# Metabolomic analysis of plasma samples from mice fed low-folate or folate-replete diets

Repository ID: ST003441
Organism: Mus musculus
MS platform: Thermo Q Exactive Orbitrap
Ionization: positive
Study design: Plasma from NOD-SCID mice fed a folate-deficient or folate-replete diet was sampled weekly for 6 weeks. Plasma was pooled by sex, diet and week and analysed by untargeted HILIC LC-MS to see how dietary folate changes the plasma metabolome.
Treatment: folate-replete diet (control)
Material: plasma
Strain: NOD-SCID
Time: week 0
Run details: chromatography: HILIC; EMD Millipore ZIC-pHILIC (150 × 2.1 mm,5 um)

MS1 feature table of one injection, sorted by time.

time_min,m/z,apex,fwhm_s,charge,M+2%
0.20,151.098,3.8e5,5,-,-
0.20,153.113,2.8e5,7,-,-
0.20,111.092,2.3e5,12,-,-
0.32,103.087,4.8e5,5,-,-
0.32,98.071,4.6e5,6,-,-
0.32,119.082,1.0e5,5,-,-
0.36,104.071,5.1e5,7,-,-
0.52,104.071,5.6e5,9,-,-
0.54,153.114,1.3e5,9,-,-
0.54,212.014,1.2e5,11,-,-
0.58,212.175,1.3e5,7,-,-
0.62,85.076,9.0e5,10,-,-
0.64,103.087,2.8e5,12,-,-
0.64,212.011,9.7e4,10,-,-
0.75,238.199,1.0e5,77,-,-
0.77,85.076,4.3e5,9,-,-
0.77,103.087,1.7e5,10,-,-
0.81,130.159,7.5e5,45,-,-
0.81,104.071,5.2e5,15,-,-
0.95,104.071,5.9e5,30,-,-
0.99,85.076,4.3e5,6,-,-
0.99,103.087,1.8e5,5,-,-
1.03,105.954,1.5e5,86,-,-
1.03,212.011,8.2e4,11,-,-
1.13,85.076,6.9e5,6,-,-
1.23,121.966,2.3e5,92,-,-
1.23,212.013,1.4e5,13,-,-
1.25,103.087,4.0e5,5,-,-
1.25,153.114,1.2e5,13,-,-
1.29,212.176,1.4e5,13,-,-
1.37,104.071,5.6e5,10,-,-
1.37,145.986,2.1e5,91,-,-
1.41,233.915,5.3e5,83,-,-
1.41,103.955,2.8e5,92,-,-
1.43,235.913,4.4e5,85,-,-
1.43,123.964,1.4e5,92,-,-
1.43,237.911,1.3e5,55,-,-
1.45,103.087,5.2e5,4,-,-
1.45,98.071,3.8e5,6,-,-
1.45,151.098,2.3e5,6,-,-
